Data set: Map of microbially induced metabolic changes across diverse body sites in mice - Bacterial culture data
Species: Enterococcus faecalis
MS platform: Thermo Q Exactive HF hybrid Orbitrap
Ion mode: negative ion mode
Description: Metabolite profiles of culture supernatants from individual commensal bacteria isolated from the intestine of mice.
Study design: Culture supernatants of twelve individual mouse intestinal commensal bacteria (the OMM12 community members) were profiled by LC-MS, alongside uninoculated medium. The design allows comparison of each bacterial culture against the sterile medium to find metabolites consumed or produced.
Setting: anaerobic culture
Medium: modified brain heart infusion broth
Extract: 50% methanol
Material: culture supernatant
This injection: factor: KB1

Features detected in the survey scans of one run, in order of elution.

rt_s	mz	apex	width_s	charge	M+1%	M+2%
90	227.103	1.2e4	7	-	-	-
91	100.914	9.3e4	4	-	-	-
91	186.076	7.5e4	8	-	-	-
91	98.949	2.4e4	8	-	-	-
91	174.962	2.0e4	10	-	-	-
91	232.064	1.1e4	9	-	-	-
92	238.107	8.9e4	6	1	19	-
92	154.050	8.2e4	6	1	9	-
92	174.058	8.0e4	6	1	6	-
92	102.937	7.9e4	9	-	-	-
92	151.039	7.0e4	6	-	-	-
92	241.107	5.1e4	7	1	14	-
92	200.092	4.6e4	9	1	11	-
92	248.998	4.6e4	14	-	-	-
92	129.055	2.5e4	12	-	-	-
92	271.165	2.0e4	8	-	-	-
92	100.925	1.5e4	5	-	-	-
92	59.996	1.1e4	4	-	-	-
92	253.049	9.5e4	6	1	15	-
92	259.107	7.2e4	12	1	11	-
92	107.050	6.3e4	6	-	-	-
92	141.019	3.8e4	12	-	-	-
92	194.905	2.1e4	17	-	-	-
92	230.102	1.6e4	6	-	-	-
92	272.091	1.2e4	5	-	-	-
93	100.952	9.8e4	9	-	-	-
93	130.050	6.5e4	9	-	-	-
93	115.943	4.4e4	6	-	-	-
93	188.970	3.8e4	14	-	-	-
93	305.113	2.9e4	9	-	-	-
93	172.954	2.8e4	15	-	-	-
93	246.004	2.2e4	12	-	-	-
93	197.045	2.0e4	6	-	-	-
93	100.939	1.2e4	19	-	-	-
93	86.061	1.1e4	7	-	-	-
94	191.965	8.0e4	13	1	10	-
94	87.008	5.6e4	9	-	-	-
94	204.040	4.8e4	7	-	-	-
94	221.044	3.3e4	8	1	13	-
94	180.923	2.4e4	10	-	-	-
94	315.191	2.3e4	10	-	-	-
94	192.963	1.9e4	13	-	-	-
94	101.937	1.7e4	21	-	-	-
94	244.027	1.5e4	8	-	-	-
94	262.038	1.4e4	10	-	-	-
94	215.053	1.3e4	11	-	-	-
94	176.038	1.2e4	14	-	-	-
94	119.034	1.2e4	8	-	-	-
94	123.008	1.2e4	9	-	-	-
94	178.050	1.2e4	11	-	-	-
94	219.086	1.1e4	11	-	-	-
94	128.035	9.1e4	12	-	-	-
94	306.093	7.5e4	11	1	17	-
94	155.873	5.4e4	13	-	-	-
94	100.953	4.8e4	3	-	-	-
94	137.035	3.8e4	14	-	-	-
94	228.032	2.9e4	12	-	-	-
94	303.082	2.4e4	8	-	-	-
94	255.170	2.3e4	8	-	-	-
94	157.871	2.2e4	12	-	-	-
94	198.076	2.0e4	9	-	-	-
94	142.050	1.9e4	12	-	-	-
94	245.095	1.6e4	12	-	-	-
94	100.941	1.5e4	10	-	-	-
94	159.065	1.4e4	13	-	-	-
94	163.060	1.4e4	9	-	-	-
94	285.180	1.4e4	8	-	-	-
95	190.086	1.2e5	8	1	9	-
95	257.113	1.1e5	8	1	13	-
95	382.196	1.0e5	8	1	19	-
95	257.149	7.4e4	11	1	14	-
95	196.097	3.7e4	8	1	14	-
95	156.996	3.3e4	5	-	-	-
95	113.024	2.4e4	11	-	-	-
95	113.006	2.3e4	5	-	-	-
95	101.024	2.2e4	11	-	-	-
95	158.938	1.7e4	9	-	-	-
95	409.309	1.5e4	10	-	-	-
95	346.915	1.5e4	9	-	-	-
95	69.009	1.2e4	15	-	-	-
96	202.928	3.4e4	11	-	-	-
96	298.061	1.8e4	13	-	-	-
96	173.045	1.5e4	16	-	-	-
96	100.940	1.5e4	7	-	-	-
96	119.036	1.3e4	14	-	-	-
96	143.034	1.2e4	12	-	-	-
96	240.084	1.2e4	8	-	-	-
96	148.952	1.1e5	11	-	-	-
96	166.053	7.8e4	8	-	-	-
96	130.087	5.1e4	9	-	-	-
96	108.935	3.4e4	22	-	-	-
96	100.926	2.8e4	6	-	-	-
96	177.022	2.3e4	4	-	-	-
96	339.154	1.7e4	11	-	-	-
96	100.925	1.3e4	4	-	-	-
96	100.904	1.1e4	8	-	-	-
97	229.082	3.2e4	8	-	-	-
97	120.996	2.7e4	15	-	-	-
97	100.940	2.1e4	3	-	-	-
97	187.097	1.9e4	10	-	-	-
97	157.870	1.7e4	13	-	-	-
97	59.013	1.2e4	8	-	-	-
97	192.066	1.1e4	9	-	-	-
97	354.238	1.1e4	10	-	-	-
97	226.799	1.1e4	16	-	-	-
98	237.978	3.8e4	5	-	-	-
98	96.960	2.3e4	5	-	-	-
98	100.926	2.2e4	9	-	-	-
98	83.930	1.8e4	14	-	-	-
98	124.954	1.6e4	15	-	-	-
98	137.966	1.3e4	21	-	-	-
98	402.165	1.1e4	8	-	-	-
98	144.890	3.3e4	10	-	-	-
98	87.045	3.2e4	7	-	-	-
98	229.936	2.0e4	19	-	-	-
98	170.990	1.6e4	4	-	-	-
98	145.086	1.4e4	15	-	-	-
98	127.001	1.3e4	4	-	-	-
98	101.914	1.2e4	9	-	-	-
99	136.862	7.9e4	15	-	-	-
99	296.064	5.4e4	14	-	-	-
99	281.123	3.5e4	10	-	-	-
99	155.034	3.5e4	7	-	-	-
99	191.968	2.1e4	15	-	-	-
99	149.045	1.6e4	11	-	-	-
99	269.916	1.6e4	5	-	-	-
99	204.033	1.3e4	8	-	-	-
100	232.931	4.6e4	15	1	13	-
100	224.802	4.2e4	29	-	-	-
100	344.123	3.7e4	11	-	-	-
100	168.066	3.5e4	7	-	-	-
100	220.097	2.5e4	7	-	-	-
100	204.069	2.5e4	8	-	-	-
100	136.861	2.3e4	16	-	-	-
100	216.087	2.3e4	11	-	-	-
100	433.101	2.0e4	5	-	-	-
100	147.029	1.3e4	14	-	-	-
100	187.941	8.8e4	19	-	-	-
100	57.975	3.0e4	11	-	-	-
100	243.097	2.6e4	8	-	-	-
100	225.915	2.4e4	4	-	-	-
100	210.076	2.1e4	7	-	-	-
100	226.801	1.7e4	25	-	-	-
100	320.079	1.1e4	4	-	-	-
101	196.004	3.0e4	5	-	-	-
101	345.111	1.9e4	4	-	-	-
101	116.995	1.8e4	3	-	-	-
101	173.006	1.1e4	4	-	-	-
101	345.020	6.8e4	4	1	15	-
101	131.098	5.2e4	7	-	-	-
101	94.029	4.5e4	5	-	-	-
101	129.016	3.9e4	5	-	-	-
101	301.175	3.7e4	10	-	-	-
101	128.928	2.7e4	23	-	-	-
101	331.095	2.1e4	4	-	-	-
101	125.024	2.0e4	19	-	-	-
101	170.045	2.0e4	8	-	-	-
101	109.933	1.9e4	22	-	-	-
101	130.032	1.7e4	6	-	-	-
101	129.014	1.7e4	6	-	-	-
101	279.023	1.2e4	3	-	-	-
101	323.013	1.2e4	4	-	-	-
101	213.033	1.2e4	4	-	-	-
102	271.931	1.1e5	6	1	6	-
102	102.937	8.1e4	8	-	-	-
102	117.042	5.3e4	2	-	-	-
102	257.022	5.0e4	6	-	-	-
102	199.058	4.0e4	10	-	-	-
102	169.043	2.0e4	6	-	-	-
102	332.847	1.3e4	7	-	-	-
102	185.064	1.3e4	14	-	-	-
102	100.928	1.2e4	13	-	-	-
103	117.042	6.9e4	4	-	-	-
103	116.996	6.0e4	2	-	-	-
103	304.084	1.1e4	4	-	-	-
103	88.988	1.1e4	13	-	-	-
103	116.995	6.4e4	3	-	-	-
103	100.926	2.1e4	4	-	-	-
103	233.065	1.7e4	8	-	-	-
103	117.026	1.6e4	13	-	-	-
103	196.060	1.6e4	10	-	-	-
103	117.009	1.5e4	4	-	-	-
103	334.844	1.2e4	6	-	-	-
104	100.952	5.5e4	3	-	-	-
104	318.736	4.9e4	13	-	-	-
104	115.897	3.1e4	3	-	-	-
104	93.009	3.0e4	8	-	-	-
104	268.025	3.0e4	4	-	-	-
104	98.024	2.4e4	9	1	9	-
104	97.029	2.0e4	6	-	-	-
104	380.865	1.7e4	6	-	-	-
104	412.052	1.4e4	7	-	-	-
104	117.008	1.3e4	3	-	-	-
104	371.180	1.3e4	4	-	-	-
105	131.043	4.6e4	12	1	6	-
105	185.006	4.5e4	8	-	-	-
105	146.927	3.7e4	5	-	-	-
105	100.926	2.8e4	3	-	-	-
105	117.010	1.8e4	8	-	-	-
105	100.940	1.5e4	11	-	-	-
